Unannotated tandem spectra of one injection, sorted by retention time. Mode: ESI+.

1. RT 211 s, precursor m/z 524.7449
113.8464 (29), 155.9397 (31), 162.0670 (30), 181.0517 (100), 188.0974 (69), 190.0682 (34), 221.1422 (35), 238.1657 (32), 276.1560 (33), 307.1595 (31), 326.0909 (28), 333.2412 (29), 344.1546 (42), 506.2333 (29), 509.7183 (33), 513.5848 (30), 516.8160 (29), 523.2038 (29)

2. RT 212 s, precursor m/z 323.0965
94.9878 (46), 147.0401 (54), 153.1591 (52), 183.0855 (53), 223.1411 (40), 229.1132 (47), 263.1157 (45), 265.1370 (43), 273.2403 (42), 277.1820 (49), 278.0938 (42), 280.1584 (40), 284.2938 (43), 285.2760 (100), 297.1423 (42), 300.7032 (46), 321.1221 (40), 321.1756 (82)

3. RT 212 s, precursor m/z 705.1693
117.0707 (24), 140.0483 (23), 163.0760 (24), 177.0932 (25), 181.0518 (100), 181.1440 (22), 220.1046 (24), 281.1185 (24), 343.1046 (58), 344.1064 (25), 345.1709 (29), 357.0800 (25), 396.0618 (24), 417.2524 (25), 440.0424 (26), 447.6726 (24), 685.6273 (22), 698.0796 (24)

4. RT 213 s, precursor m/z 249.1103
165.0010 (76), 166.1225 (73), 168.9532 (83), 170.0569 (10), 172.1314 (56), 176.0804 (78), 176.8973 (64), 188.0952 (100), 191.1038 (78), 191.9217 (66), 202.1074 (75), 205.9932 (44), 216.0493 (63), 218.0811 (80), 230.7765 (17), 231.1455 (91), 247.0985 (51), 247.1298 (64)

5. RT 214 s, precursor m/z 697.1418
195.1190 (62), 253.0460 (67), 253.1378 (80), 257.0726 (61), 327.1265 (72), 339.1594 (61), 355.1273 (67), 367.1298 (65), 503.2957 (65), 529.1651 (62), 547.0802 (70), 584.0264 (64), 596.2714 (100), 618.3635 (78), 639.9861 (67), 648.5476 (94), 693.8849 (62), 695.5424 (62)

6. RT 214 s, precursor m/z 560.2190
172.9286 (49), 181.0475 (49), 209.0807 (48), 334.1681 (83), 335.1801 (80), 349.1525 (98), 360.1248 (57), 434.9933 (49), 451.2544 (56), 488.0994 (63), 497.2869 (60), 512.1425 (57), 517.1400 (55), 549.3167 (54), 549.8159 (58), 557.2930 (55), 557.8216 (75), 558.3413 (100)

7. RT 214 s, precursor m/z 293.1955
112.1162 (30), 124.1129 (28), 140.1104 (32), 142.1237 (100), 158.1164 (35), 160.1350 (53), 161.0653 (34), 161.1411 (36), 171.9513 (28), 177.0720 (28), 194.0863 (24), 235.0922 (32), 257.0822 (39), 258.1426 (35), 273.1088 (26), 273.2202 (41), 291.0915 (32), 291.1543 (43)

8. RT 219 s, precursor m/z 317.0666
98.9755 (36), 107.0547 (42), 140.9892 (44), 176.0304 (50), 211.0652 (33), 251.0948 (42), 283.1945 (49), 291.0418 (54), 293.0506 (39), 295.1289 (46), 297.2042 (46), 297.9388 (32), 299.2627 (51), 300.1791 (44), 314.2309 (38), 315.1311 (31), 315.1629 (56), 315.2212 (100)

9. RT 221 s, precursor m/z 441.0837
134.0752 (66), 155.0664 (74), 165.0217 (78), 165.0933 (80), 188.1037 (100), 210.1268 (83), 249.0924 (80), 257.1017 (88), 289.0753 (72), 308.1337 (68), 339.1635 (89), 347.1591 (69), 395.0966 (83), 398.1522 (74), 413.0767 (71), 421.2195 (74), 423.2334 (71), 425.2705 (74)

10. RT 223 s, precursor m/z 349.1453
99.0409 (88), 117.0709 (47), 131.0783 (75), 136.1059 (91), 203.9821 (72), 214.8988 (56), 277.1228 (89), 283.2048 (61), 308.1582 (60), 317.1552 (100), 329.1854 (88), 331.2068 (74), 331.2720 (54), 334.2377 (42), 335.1588 (47), 347.1332 (40), 347.2051 (60)

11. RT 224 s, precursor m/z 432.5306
124.0843 (73), 127.1150 (80), 160.9899 (80), 172.9577 (61), 177.1121 (69), 199.1258 (80), 217.0190 (85), 233.0832 (85), 274.2088 (61), 307.9033 (100), 327.1848 (64), 373.2335 (64), 385.1176 (90), 395.0771 (98), 395.2393 (69), 399.1537 (63), 411.1781 (68), 417.2623 (76)

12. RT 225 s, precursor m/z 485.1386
105.8988 (60), 107.0486 (58), 144.0826 (54), 181.0399 (68), 183.0617 (53), 219.0848 (62), 232.1364 (58), 313.1811 (57), 339.0208 (65), 357.0958 (68), 363.0772 (54), 391.1159 (57), 392.9757 (68), 418.1440 (75), 433.2653 (67), 453.1992 (100), 473.6609 (65), 483.1713 (67)

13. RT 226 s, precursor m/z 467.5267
102.0659 (41), 156.0717 (53), 168.1140 (45), 207.1119 (48), 217.1481 (52), 221.1396 (52), 259.1257 (58), 259.1545 (47), 276.1581 (51), 335.2288 (50), 342.1977 (42), 344.2659 (50), 409.1188 (50), 442.1497 (41), 458.9435 (53), 461.9291 (71), 464.9828 (43), 465.2431 (100)

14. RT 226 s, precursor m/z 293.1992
83.9650 (36), 129.9962 (24), 142.1213 (24), 160.1341 (100), 169.0467 (26), 188.7731 (25), 194.2282 (31), 201.0956 (40), 225.9177 (31), 243.1020 (24), 248.0071 (27), 251.0941 (35), 273.2142 (35), 274.2188 (28), 277.1660 (35), 291.0514 (33), 291.1573 (42), 291.2266 (45)

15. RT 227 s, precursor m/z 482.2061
137.0663 (50), 143.1120 (44), 151.0414 (54), 177.1226 (47), 208.0349 (43), 237.0248 (43), 295.6866 (51), 301.1835 (70), 381.2027 (50), 396.1653 (50), 421.1644 (52), 441.1498 (73), 451.1324 (46), 465.2657 (55), 469.2834 (52), 476.9403 (100), 477.2751 (54), 479.2695 (64)

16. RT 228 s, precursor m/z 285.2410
107.0526 (73), 112.1184 (59), 145.1209 (64), 189.1257 (53), 208.0233 (70), 209.1528 (89), 209.1873 (67), 210.0892 (64), 216.0203 (100), 229.0629 (77), 232.2058 (67), 236.1187 (66), 243.2289 (73), 266.1459 (58), 266.2604 (66), 267.2053 (64), 283.1544 (55), 283.2572 (64)

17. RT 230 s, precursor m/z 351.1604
129.0537 (21), 151.9890 (22), 153.9505 (21), 179.9646 (21), 180.0794 (22), 206.1244 (26), 211.1327 (21), 220.1399 (20), 223.0964 (21), 267.1756 (21), 275.2140 (22), 296.2851 (28), 333.3062 (24), 335.2199 (23), 338.1118 (24), 349.1730 (30), 349.2035 (100), 349.2588 (25)

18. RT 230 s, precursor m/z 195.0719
161.1006 (82), 164.0437 (44), 186.0972 (100), 192.9954 (36), 193.0784 (68), 193.1171 (55)

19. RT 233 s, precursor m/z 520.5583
181.0554 (77), 199.1252 (77), 203.0674 (84), 221.0916 (75), 243.1478 (83), 251.1122 (81), 287.1796 (72), 325.1209 (78), 331.7095 (72), 358.8568 (95), 367.2171 (72), 377.2065 (86), 467.2541 (72), 485.2804 (77), 487.2419 (100), 503.2563 (78), 509.9916 (86), 518.9602 (86)

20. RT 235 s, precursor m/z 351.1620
151.1144 (25), 154.0492 (21), 158.9683 (22), 162.9470 (21), 164.0360 (20), 197.0973 (30), 218.1837 (19), 232.7879 (21), 241.8927 (25), 253.1439 (26), 286.1250 (29), 295.1420 (23), 299.1348 (20), 319.0931 (29), 331.1733 (21), 338.4044 (27), 349.1595 (38), 349.1985 (100)

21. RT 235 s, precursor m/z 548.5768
133.0882 (61), 141.0788 (57), 193.9697 (68), 243.1516 (66), 265.1557 (58), 287.1809 (100), 301.0826 (71), 351.2226 (57), 352.1780 (59), 355.1310 (54), 414.2493 (54), 447.3016 (54), 473.2869 (56), 475.1417 (54), 494.2998 (68), 527.0152 (67), 540.9945 (58), 546.6794 (58)

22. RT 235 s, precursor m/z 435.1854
116.9285 (49), 133.0853 (49), 137.9644 (37), 199.1280 (38), 200.9151 (38), 207.1341 (41), 210.0916 (40), 238.1162 (39), 262.0512 (46), 278.0968 (37), 319.1314 (46), 321.1538 (38), 381.2173 (38), 388.7804 (55), 391.1658 (40), 416.1186 (46), 432.2413 (39), 433.2266 (100)

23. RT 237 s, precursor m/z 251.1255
109.1044 (47), 113.1486 (58), 128.9856 (54), 149.0931 (63), 173.0093 (47), 188.8679 (55), 190.0567 (50), 193.0947 (50), 193.1997 (57), 208.9536 (46), 211.0009 (53), 222.0747 (66), 229.1163 (72), 233.0883 (54), 233.1429 (53), 249.0757 (59), 249.1165 (54), 249.1542 (100)

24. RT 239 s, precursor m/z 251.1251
115.9620 (50), 125.0410 (51), 148.0501 (42), 166.1068 (48), 173.0627 (60), 174.9885 (49), 196.0731 (57), 200.1118 (57), 205.0912 (46), 217.1999 (60), 233.1500 (100), 235.1466 (41), 237.0760 (41), 237.0975 (44), 242.9706 (56), 246.2947 (58), 249.1466 (80), 251.1276 (51)

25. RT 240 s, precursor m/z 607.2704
133.0872 (45), 135.0095 (62), 137.0938 (43), 243.1319 (42), 265.1720 (49), 272.1027 (49), 281.0445 (42), 308.3282 (41), 315.2008 (52), 390.0130 (44), 428.2658 (41), 485.6525 (43), 505.4845 (47), 533.2826 (42), 535.3157 (54), 535.9882 (46), 591.5804 (41), 605.1987 (100)

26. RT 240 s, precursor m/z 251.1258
84.9394 (79), 121.0351 (100), 123.0487 (77), 133.9735 (82), 147.0617 (92), 148.9815 (72), 155.1131 (90), 160.1271 (80), 162.0060 (85), 163.1071 (100), 187.1356 (74), 189.0241 (74), 190.9908 (69), 191.1449 (77), 210.0311 (71), 219.1224 (82), 220.1133 (77), 249.1467 (72)

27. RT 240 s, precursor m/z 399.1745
89.8914 (70), 100.0572 (63), 195.0605 (67), 211.1718 (70), 220.0631 (83), 239.1275 (72), 246.0172 (68), 254.0439 (77), 273.1183 (93), 276.0895 (100), 285.2203 (92), 303.0714 (63), 317.1048 (65), 355.1119 (70), 357.0909 (70), 361.1902 (77), 361.2659 (70), 363.2278 (75)

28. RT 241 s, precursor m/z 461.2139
139.0863 (84), 152.0822 (75), 156.9525 (100), 233.0977 (86), 249.0541 (96), 249.0886 (88), 255.1584 (74), 285.1161 (79), 289.1220 (77), 295.1421 (79), 305.1674 (74), 309.1083 (74), 311.0566 (82), 325.1138 (82), 375.1879 (84), 380.2427 (89), 408.2808 (88), 440.1421 (89)

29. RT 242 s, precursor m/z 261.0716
79.9994 (45), 91.0611 (91), 108.0719 (68), 138.9901 (63), 148.1181 (63), 168.0670 (74), 175.0651 (100), 197.0918 (75), 205.0259 (71), 207.1341 (71), 213.1137 (69), 215.1550 (63), 215.1841 (68), 221.0442 (69), 221.8971 (46), 242.7259 (71), 259.0799 (57), 259.1136 (71)

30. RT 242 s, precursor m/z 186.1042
83.0990 (23), 99.0644 (25), 109.1066 (27), 116.0436 (26), 123.0443 (27), 123.1193 (25), 125.1012 (29), 125.9975 (22), 127.0942 (29), 131.9360 (32), 132.9597 (24), 145.0032 (38), 145.1068 (100), 153.9702 (29), 163.1163 (50), 165.1261 (26), 166.9672 (32), 171.0859 (22)

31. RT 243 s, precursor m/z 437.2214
107.9663 (64), 152.1089 (83), 157.1293 (52), 185.9774 (69), 209.0801 (59), 219.9565 (53), 221.1267 (60), 225.0829 (59), 225.1187 (60), 261.1078 (52), 277.1448 (67), 319.1487 (60), 370.1051 (97), 374.1704 (52), 391.1022 (59), 430.9384 (56), 435.1935 (89), 435.2706 (100)

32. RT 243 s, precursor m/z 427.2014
118.0888 (58), 179.0658 (64), 187.0917 (61), 195.0935 (66), 203.1068 (62), 243.9983 (56), 263.0924 (64), 269.1923 (56), 290.1409 (66), 316.0952 (67), 317.0937 (58), 328.0009 (69), 365.1335 (61), 393.1079 (84), 396.1677 (64), 411.1642 (73), 417.4180 (100), 425.2442 (77)

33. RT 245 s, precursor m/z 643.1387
167.0673 (47), 232.0686 (50), 239.0595 (48), 241.0853 (50), 243.1444 (44), 306.9878 (57), 376.0822 (46), 387.1455 (46), 406.0556 (46), 417.1539 (100), 429.1517 (52), 543.0092 (50), 599.6617 (47), 616.7054 (46), 626.8927 (67), 637.6609 (53), 637.8418 (49), 640.4730 (72)

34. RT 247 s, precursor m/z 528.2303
155.1032 (63), 221.1241 (55), 221.1566 (41), 243.1478 (100), 287.6857 (45), 293.1693 (42), 320.9862 (46), 360.0829 (45), 397.2147 (49), 407.2881 (49), 419.2216 (43), 439.0406 (44), 477.3347 (47), 484.8114 (50), 485.1576 (50), 522.1884 (49), 525.2589 (67), 526.2845 (44)

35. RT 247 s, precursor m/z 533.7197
133.0354 (60), 134.9935 (67), 146.1004 (66), 152.0502 (66), 155.1007 (74), 159.1164 (62), 243.1605 (71), 244.1479 (62), 279.0833 (59), 279.8418 (100), 353.2057 (81), 365.1037 (64), 417.1625 (59), 417.2234 (61), 434.2627 (61), 445.1738 (67), 452.2563 (75), 531.2953 (75)

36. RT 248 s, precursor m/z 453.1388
164.9191 (27), 180.0848 (34), 206.0787 (43), 223.1439 (30), 227.0790 (27), 229.0504 (26), 266.1909 (33), 277.0791 (39), 335.1904 (52), 336.1862 (27), 341.9501 (27), 361.2357 (29), 394.2386 (31), 395.2303 (27), 430.1300 (33), 450.3062 (35), 451.2261 (27), 451.2645 (100)

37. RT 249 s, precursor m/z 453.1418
124.0862 (21), 144.0798 (26), 194.0806 (19), 219.1165 (27), 247.1828 (19), 248.0878 (23), 272.1097 (23), 294.0764 (22), 312.2018 (22), 314.7104 (19), 324.9201 (19), 335.2308 (22), 351.2078 (19), 393.2152 (19), 397.2227 (19), 416.7278 (19), 450.4385 (19), 451.2662 (100)

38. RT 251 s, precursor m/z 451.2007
131.0892 (44), 143.1091 (34), 151.0751 (34), 166.0632 (45), 187.1844 (50), 219.1428 (37), 225.1099 (70), 227.0907 (35), 249.0758 (40), 277.1748 (53), 283.0531 (35), 335.1721 (38), 369.1909 (35), 379.2070 (35), 448.2311 (37), 449.2071 (100), 449.2477 (48), 449.2611 (68)

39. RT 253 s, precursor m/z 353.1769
128.9517 (35), 165.0901 (27), 179.9563 (28), 218.1716 (22), 221.2481 (26), 237.1158 (26), 251.1086 (28), 262.0959 (23), 277.1514 (23), 293.0292 (27), 293.1348 (25), 333.2184 (28), 335.1792 (23), 336.0906 (23), 337.6905 (30), 338.9642 (31), 351.2034 (100), 353.1761 (34)

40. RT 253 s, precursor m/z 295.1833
75.9581 (29), 109.1023 (26), 136.1239 (25), 137.0635 (27), 149.1343 (29), 152.0623 (27), 160.1368 (100), 160.1620 (34), 164.1097 (29), 177.0477 (29), 179.1430 (26), 208.0800 (30), 238.0083 (38), 257.2315 (27), 259.2045 (29), 275.1475 (25), 293.1334 (25), 293.2491 (47)

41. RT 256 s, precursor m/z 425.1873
162.0971 (46), 163.8423 (52), 183.1095 (51), 207.0681 (53), 216.1016 (49), 231.0362 (61), 281.1748 (52), 313.2045 (44), 349.7471 (100), 381.8896 (48), 386.1167 (47), 387.1928 (48), 387.2632 (45), 388.2586 (51), 389.2984 (54), 402.2873 (69), 423.2023 (45), 423.2799 (62)

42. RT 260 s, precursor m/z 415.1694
86.8722 (87), 121.1030 (66), 182.9669 (67), 193.0922 (71), 197.0611 (75), 227.1390 (87), 229.1438 (80), 241.1444 (67), 263.0993 (79), 329.1341 (67), 369.6580 (80), 379.2850 (77), 380.2390 (75), 385.0542 (90), 386.9699 (79), 397.2227 (100), 399.2401 (75), 413.2618 (67)

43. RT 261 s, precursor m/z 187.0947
101.0349 (64), 140.0737 (80), 163.1148 (100), 166.9930 (29), 167.0830 (84), 169.0850 (93), 185.1320 (67)

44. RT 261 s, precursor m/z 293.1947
77.9500 (53), 117.1546 (57), 121.0964 (49), 155.1057 (60), 158.1215 (43), 159.1064 (43), 159.9433 (57), 160.1354 (39), 161.1258 (51), 161.1423 (45), 162.1454 (61), 187.1465 (39), 194.9382 (38), 207.1170 (54), 235.1348 (100), 239.1153 (54), 261.2048 (48), 291.1626 (38)

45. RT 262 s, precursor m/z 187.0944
109.1046 (79), 116.9737 (53), 127.0967 (59), 128.9859 (63), 135.9826 (59), 145.0488 (69), 145.1050 (100), 145.9586 (65), 146.8543 (63), 147.9705 (47), 148.8748 (51), 148.9379 (59), 159.1893 (44), 161.9782 (59), 165.8251 (44), 169.0023 (44), 171.0808 (55), 173.9900 (45)

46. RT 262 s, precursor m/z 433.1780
119.0924 (31), 125.0957 (32), 171.1120 (58), 192.1091 (27), 227.1299 (42), 233.0736 (32), 245.1403 (92), 246.1374 (49), 284.0991 (41), 291.8558 (30), 328.2863 (29), 338.0789 (38), 339.1042 (29), 397.2559 (35), 398.2198 (28), 401.6614 (35), 415.2325 (100), 431.3071 (34)

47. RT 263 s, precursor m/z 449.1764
83.0646 (64), 124.0796 (56), 135.0005 (40), 189.1145 (46), 209.1525 (47), 233.1283 (40), 305.1398 (43), 309.1574 (62), 333.1755 (47), 334.1643 (45), 347.8966 (51), 348.2234 (54), 365.2142 (51), 383.1354 (88), 387.2676 (39), 409.2667 (60), 437.2331 (40), 447.2509 (100)

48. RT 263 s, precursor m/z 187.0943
84.9926 (56), 98.1200 (55), 99.9677 (65), 110.9770 (53), 128.9836 (88), 130.8548 (100), 133.1020 (49), 142.0164 (47), 145.0704 (53), 145.1115 (65), 145.9367 (80), 151.1144 (76), 155.1033 (56), 159.9912 (50), 163.0462 (76), 167.0342 (62), 170.9819 (41), 171.1042 (45)

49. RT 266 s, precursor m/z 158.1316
98.9931 (87), 112.9647 (98), 123.1149 (100), 141.9641 (72), 146.0907 (87), 156.0712 (92), 156.1110 (62), 156.1955 (50)

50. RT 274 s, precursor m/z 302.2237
95.0906 (21), 137.0591 (19), 185.1186 (24), 207.0971 (21), 216.8368 (21), 219.0725 (32), 220.0190 (20), 236.2072 (22), 236.2426 (35), 237.2414 (25), 238.2331 (28), 240.2399 (20), 243.0208 (22), 248.2359 (42), 259.0145 (20), 265.2536 (21), 266.2501 (100), 283.8946 (20)

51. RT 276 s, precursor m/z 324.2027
105.0729 (68), 125.0368 (62), 139.1146 (58), 187.1086 (52), 187.1657 (66), 199.0665 (70), 204.0898 (64), 224.9730 (48), 229.1078 (53), 233.0676 (83), 247.2425 (48), 249.2554 (66), 268.1362 (64), 280.0552 (55), 285.2799 (100), 287.1664 (64), 292.8120 (65), 303.3004 (56)

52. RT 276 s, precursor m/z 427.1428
146.9774 (63), 151.0363 (59), 165.0266 (83), 199.1001 (61), 207.1474 (83), 223.1352 (71), 277.1820 (93), 277.2085 (81), 293.1697 (68), 295.0467 (54), 323.0685 (88), 365.1383 (64), 369.1764 (53), 371.3015 (69), 373.1097 (100), 393.2668 (63), 425.2627 (75), 425.3561 (68)

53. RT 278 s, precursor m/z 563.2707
179.7992 (71), 222.1226 (63), 250.1420 (65), 331.1482 (62), 351.0513 (76), 357.1250 (71), 413.1608 (78), 414.8250 (97), 432.1258 (62), 476.0577 (100), 487.9277 (66), 500.3088 (87), 506.1568 (87), 507.3036 (63), 561.2868 (97), 561.3366 (85), 561.4816 (62), 561.6796 (81)

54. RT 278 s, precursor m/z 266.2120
190.0982 (59), 193.1338 (54), 201.1410 (100), 213.0935 (83), 224.1201 (90), 233.1161 (24)

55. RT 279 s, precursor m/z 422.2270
168.0800 (89), 219.0489 (93), 241.2496 (57), 264.1722 (66), 265.8438 (82), 283.2177 (59), 302.6733 (61), 309.0876 (67), 337.0918 (62), 358.2090 (80), 367.1602 (61), 383.1005 (59), 397.7308 (100), 403.2304 (89), 403.2704 (67), 419.2645 (71), 420.2495 (59), 420.2871 (77)

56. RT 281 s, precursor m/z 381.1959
121.1005 (75), 149.1054 (79), 194.0029 (74), 202.9596 (74), 298.0207 (70), 318.8648 (75), 323.2522 (75), 351.6814 (86), 361.2771 (70), 362.2196 (74), 371.6884 (79), 373.1477 (74), 373.6861 (100), 374.2133 (88), 378.2275 (74), 378.7346 (86), 379.2475 (82), 379.3352 (81)

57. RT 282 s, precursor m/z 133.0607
92.0684 (62), 98.0963 (100), 106.0684 (52), 113.9630 (44), 115.9857 (71), 116.1079 (57), 118.0543 (49), 130.9321 (65)

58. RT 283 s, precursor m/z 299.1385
141.0197 (30), 157.1445 (28), 175.1256 (33), 177.0903 (26), 181.0554 (32), 218.0867 (30), 240.2312 (100), 249.3116 (35), 251.9422 (34), 255.1361 (35), 256.0014 (38), 258.2516 (32), 261.2272 (35), 268.1358 (30), 275.2601 (32), 292.0426 (30), 297.1968 (27), 297.3066 (30)

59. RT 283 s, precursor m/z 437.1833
98.0470 (30), 148.0551 (29), 175.0361 (31), 204.0810 (27), 209.0459 (28), 215.1053 (31), 219.1371 (29), 281.1382 (27), 307.0997 (34), 310.1201 (26), 319.1918 (26), 372.2142 (31), 376.9785 (27), 392.1267 (26), 399.1763 (28), 419.2583 (27), 421.9519 (29), 435.2702 (100)

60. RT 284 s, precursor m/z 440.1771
145.0487 (63), 186.9559 (77), 227.0609 (66), 309.8469 (79), 324.7908 (73), 335.2234 (80), 355.1831 (100), 382.9560 (68), 385.1867 (61), 396.9212 (68), 398.0519 (84), 401.3501 (61), 402.1438 (82), 413.1079 (80), 414.1035 (88), 416.2444 (89), 419.8167 (66), 419.9961 (73)

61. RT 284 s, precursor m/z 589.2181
221.1389 (67), 227.1119 (67), 347.1804 (68), 347.8147 (62), 365.2786 (68), 381.2095 (80), 414.5045 (74), 416.0699 (74), 433.2721 (84), 443.8823 (74), 447.2174 (64), 468.8857 (58), 475.2284 (72), 479.1930 (64), 557.7997 (62), 582.1996 (100), 586.0617 (62), 587.3016 (61)

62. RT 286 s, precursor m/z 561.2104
181.1626 (76), 234.1411 (84), 279.1600 (100), 284.1561 (73), 285.0088 (95), 321.1255 (76), 346.1840 (80), 369.1762 (76), 373.1826 (91), 379.2541 (80), 397.9569 (75), 415.2547 (78), 421.2167 (73), 435.3294 (71), 516.7958 (95), 528.0805 (75), 534.3779 (91), 559.2063 (73)

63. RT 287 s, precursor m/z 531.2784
261.1438 (21), 358.7175 (27), 370.1671 (21), 395.9310 (21), 397.2506 (29), 404.4444 (34), 419.2365 (22), 435.2613 (22), 439.0542 (25), 447.8492 (27), 454.9267 (22), 474.2142 (24), 477.2959 (21), 493.3715 (21), 513.2913 (23), 514.2656 (29), 529.3500 (100), 531.2798 (31)

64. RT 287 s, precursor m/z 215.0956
98.9911 (63), 105.0599 (82), 106.0582 (36), 117.0103 (34), 128.9587 (41), 128.9858 (36), 138.0205 (36), 144.0740 (53), 157.0099 (40), 164.1533 (50), 171.0703 (50), 173.0933 (48), 174.9966 (50), 176.0248 (25), 181.0581 (62), 193.1226 (100), 202.1214 (82), 213.1419 (36)

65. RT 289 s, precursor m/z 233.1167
114.0565 (100), 123.0796 (79), 128.9587 (54), 149.1346 (68), 150.9676 (73), 154.9942 (57), 175.1072 (65), 190.9688 (81), 195.9229 (68), 217.1620 (43), 223.1290 (84), 231.0908 (51)

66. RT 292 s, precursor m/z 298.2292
119.0902 (23), 128.0745 (36), 149.1274 (24), 208.0173 (19), 211.1662 (35), 228.9873 (32), 240.9993 (22), 248.2416 (26), 249.2459 (27), 250.2531 (75), 251.2574 (62), 257.2553 (24), 262.7832 (23), 263.2447 (26), 269.2713 (25), 278.2630 (34), 280.2603 (100), 281.2729 (30)

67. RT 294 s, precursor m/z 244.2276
115.8787 (76), 138.0417 (92), 151.0264 (98), 171.1224 (100), 172.1104 (75), 179.2007 (57), 183.1555 (60), 196.0624 (65), 201.1720 (71), 209.1640 (81), 213.0645 (33), 231.1121 (81)

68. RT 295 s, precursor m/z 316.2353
93.0621 (7), 109.1046 (10), 185.1348 (9), 194.0087 (10), 214.2163 (9), 217.8959 (8), 224.9759 (8), 226.0697 (10), 235.2386 (8), 248.2321 (12), 250.2504 (26), 256.1226 (9), 258.0242 (7), 280.2635 (100), 281.2677 (23), 282.2607 (8), 284.1327 (8), 298.2747 (11)

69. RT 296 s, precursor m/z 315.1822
101.9611 (69), 108.0823 (42), 151.1071 (62), 228.0997 (56), 237.1224 (56), 245.0600 (60), 250.2553 (55), 251.1627 (60), 255.0059 (59), 257.0150 (65), 258.9200 (60), 262.2415 (44), 268.2598 (56), 275.1645 (78), 279.2264 (49), 280.2684 (100), 283.1674 (74), 313.2055 (53)

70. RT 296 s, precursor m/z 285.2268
90.1142 (66), 99.0823 (87), 103.0753 (64), 106.0726 (51), 120.9082 (66), 120.9957 (50), 123.0156 (49), 164.9319 (50), 171.1120 (44), 197.1366 (53), 233.1130 (100), 238.1163 (59), 247.1390 (46), 249.8997 (33), 266.9609 (43), 267.1899 (63), 268.2598 (51), 283.1555 (70)

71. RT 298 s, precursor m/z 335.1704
167.1292 (62), 185.0047 (73), 189.0213 (85), 194.8159 (45), 228.1116 (55), 239.2044 (52), 247.1702 (58), 278.9237 (49), 285.0959 (70), 303.1302 (44), 313.1095 (77), 313.1518 (9), 332.1481 (73), 333.1696 (55), 333.2052 (100)

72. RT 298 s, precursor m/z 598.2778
94.9566 (50), 164.1125 (81), 215.1111 (69), 263.0798 (48), 311.1478 (52), 353.2281 (50), 376.9823 (58), 409.1898 (54), 417.1616 (48), 474.1401 (62), 535.3209 (48), 541.1981 (46), 542.9170 (48), 545.3773 (51), 595.0613 (52), 595.3312 (100), 595.6245 (64), 596.3453 (54)

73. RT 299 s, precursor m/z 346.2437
95.0866 (29), 102.0917 (31), 109.0776 (19), 110.1087 (19), 163.8781 (27), 190.8067 (21), 227.2022 (100), 234.9212 (22), 257.0820 (18), 264.1656 (26), 264.9586 (22), 285.8391 (25), 287.1382 (28), 307.1591 (25), 309.2028 (21), 313.1519 (28), 331.1517 (21), 341.6815 (37)

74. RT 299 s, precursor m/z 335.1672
137.1010 (91), 182.1281 (61), 212.9772 (93), 224.0217 (59), 231.0545 (91), 243.1913 (21), 246.9044 (89), 261.1180 (84), 312.3073 (45), 315.1845 (77), 316.2890 (68), 319.3377 (45), 333.2082 (100)

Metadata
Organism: Homo sapiens
Mass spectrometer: maXis
Preparation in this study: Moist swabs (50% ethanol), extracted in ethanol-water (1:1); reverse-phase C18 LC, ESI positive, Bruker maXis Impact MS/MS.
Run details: material: skin swab; clinical group: healthy; extract: ethanol-water (1:1); method: electrospray ionization (positive), C18 reverse phase, maXis Impact
Data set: 3D molecular analysis of skin surface -man -Woman. MS/MS Data
